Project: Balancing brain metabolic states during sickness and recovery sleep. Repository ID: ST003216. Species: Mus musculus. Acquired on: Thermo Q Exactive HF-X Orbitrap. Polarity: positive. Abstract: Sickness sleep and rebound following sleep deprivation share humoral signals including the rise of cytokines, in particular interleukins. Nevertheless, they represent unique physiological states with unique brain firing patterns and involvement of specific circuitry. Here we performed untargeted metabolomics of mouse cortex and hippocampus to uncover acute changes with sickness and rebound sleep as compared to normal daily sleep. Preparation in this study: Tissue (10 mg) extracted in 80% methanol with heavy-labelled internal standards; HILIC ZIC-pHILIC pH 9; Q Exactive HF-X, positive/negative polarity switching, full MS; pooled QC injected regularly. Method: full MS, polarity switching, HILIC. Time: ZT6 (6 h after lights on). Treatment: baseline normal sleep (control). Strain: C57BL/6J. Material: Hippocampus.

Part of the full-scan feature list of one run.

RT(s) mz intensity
709 176.9769 1.2e6
709 193.9753 5.5e5
709 275.9431 5.0e5
709 456.8497 4.2e5
711 176.9522 1.5e6
711 321.9125 9.9e5
711 352.8811 4.0e5
712 193.9935 6.3e5
712 212.0902 4.5e5
712 434.8803 3.5e5
713 122.0811 2.6e6
713 176.9674 1.6e6
715 203.1502 2.8e6
715 98.9841 2.1e6
715 176.9904 1.6e6
715 176.9508 8.4e5
715 194.0197 6.4e5
715 194.0030 6.1e5
715 176.9782 5.6e5
715 406.1453 5.4e5
715 212.1201 4.2e5
716 194.0844 4.2e6
717 171.1128 2.9e6
717 190.0498 5.8e5
717 212.0896 4.8e5
719 358.0295 3.4e5
721 341.0030 1.2e6
721 193.9755 5.3e5
721 516.9666 4.2e5
721 692.9306 3.0e5
723 176.9664 1.4e6
723 334.9241 3.8e5
724 238.0238 6.1e5
725 397.9202 4.7e5
725 176.9580 2.7e5
726 104.0705 4.5e6
727 176.9902 1.4e6
727 194.0196 5.6e5
727 212.1199 4.2e5
727 352.9882 3.8e5
728 164.1280 2.9e5
730 135.1015 2.8e6
730 136.0618 2.1e6
730 176.9668 1.3e6
732 176.9517 1.3e6
732 193.9755 5.0e5
733 98.9841 1.8e6
733 352.9221 6.1e5
733 212.0892 5.0e5
733 352.8829 4.0e5
734 104.0705 5.6e6
734 135.1015 2.9e6
734 176.9669 1.4e6
734 193.9928 6.1e5
734 84.0808 3.9e5
735 130.0863 8.8e5
735 352.9244 5.4e5
736 147.0764 5.3e6
736 148.0604 3.1e6
736 176.9529 1.1e6
736 258.1099 3.3e5
736 193.1336 3.1e5
736 348.0699 2.9e5
737 176.9786 5.4e5
737 193.9772 3.8e5
739 132.1019 2.5e6
739 212.1195 3.8e5
742 176.9901 1.2e6
742 100.1120 4.7e5
742 194.0193 4.4e5
742 352.9875 3.9e5
742 194.0047 3.0e5
743 114.0662 4.1e6
743 130.0499 3.7e6
743 122.0811 3.2e6
743 98.9841 2.2e6
743 86.0600 2.0e6
743 176.9671 1.3e6
743 176.9577 3.9e5
744 103.0866 6.3e5
744 401.8788 4.6e5
744 536.8161 2.8e5
745 171.1128 3.0e6
745 212.0892 4.3e5
746 904.7701 7.5e5
749 510.8882 2.6e5
750 124.0968 2.0e6
750 98.9842 1.8e6
750 352.8808 4.3e5
750 712.8485 2.6e5
751 86.0600 1.6e6
751 193.9930 5.1e5
752 194.0846 3.9e6
752 199.9872 2.4e6
752 176.9668 1.2e6
754 171.1128 2.5e6
754 193.9935 4.4e5
755 176.9519 1.2e6
755 191.1390 6.6e5
755 352.9476 6.1e5
755 193.9758 4.4e5
756 135.1015 2.9e6
758 176.9785 3.0e5
759 219.0010 3.5e5
760 114.0662 3.2e6
760 176.9843 2.9e5
761 98.9841 1.8e6
761 176.9669 1.2e6
761 95.9966 2.6e5
762 322.0766 3.6e6
762 176.9521 1.1e6
762 212.0888 4.5e5
762 304.0660 3.6e5
763 122.0812 2.8e6
763 133.0971 6.5e5
763 167.1066 2.6e5
765 176.9522 1.2e6
767 114.0662 3.1e6
768 194.0845 4.1e6
769 132.1019 2.5e6
769 124.0870 2.2e6
769 144.1019 1.8e6
769 212.0699 4.1e5
770 98.9842 1.7e6
770 112.0869 4.1e5
771 72.0808 5.7e5
772 513.0563 2.7e5
774 114.0662 3.3e6
774 123.5942 6.5e5
776 198.9531 2.9e6
777 171.1128 2.9e6
778 176.9519 1.0e6
778 212.0895 4.5e5
778 255.0972 2.8e5
779 137.0710 5.4e6
781 152.1281 1.7e6
781 176.9671 1.3e6
782 122.0811 2.9e6
782 119.0896 4.1e5
785 122.0811 2.9e6
785 336.9146 4.4e5
786 194.0845 4.2e6
786 135.1015 3.0e6
787 98.9841 1.4e6
788 176.9901 1.0e6
788 212.0896 5.1e5
788 212.1026 3.1e5
789 136.0618 2.4e6
790 199.9872 2.3e6
790 232.1654 3.6e5
792 171.1128 2.8e6
792 128.1069 2.1e6
792 176.9670 1.2e6
792 193.9930 4.8e5
794 122.0811 2.7e6
794 176.9907 7.7e5
797 122.0811 2.8e6
797 176.9522 9.6e5
797 352.8814 3.6e5
797 193.9761 3.5e5
798 198.9531 3.2e6
798 124.0968 2.0e6
798 212.0701 3.9e5
799 136.0618 2.2e6
799 219.0010 3.1e5
802 135.1015 3.0e6
802 176.9669 9.6e5
804 194.0845 4.5e6
804 147.1128 3.5e6
804 176.9896 8.6e5
804 352.9480 4.1e5
804 352.9883 3.1e5
805 171.1128 2.6e6
805 136.0618 2.3e6
805 124.0870 2.0e6
805 86.0600 1.3e6
805 212.1195 4.0e5
806 114.0662 3.4e6
806 130.0863 3.2e6
807 124.0870 1.7e6
807 176.9670 9.3e5
807 176.9769 5.9e5
807 212.0891 4.8e5
809 86.0600 1.4e6
809 352.8814 2.9e5
810 130.0863 4.3e6
810 122.0811 2.9e6
810 499.0403 2.4e6
810 124.0968 1.9e6
810 84.0808 1.8e6
810 176.9522 8.3e5
810 675.0040 8.3e5
810 507.0547 7.4e5
810 90.0946 6.9e5
810 850.9679 3.9e5
810 212.0701 3.8e5
810 119.0855 3.2e5
811 194.0845 4.3e6
811 155.1270 4.2e6
811 171.1128 2.8e6
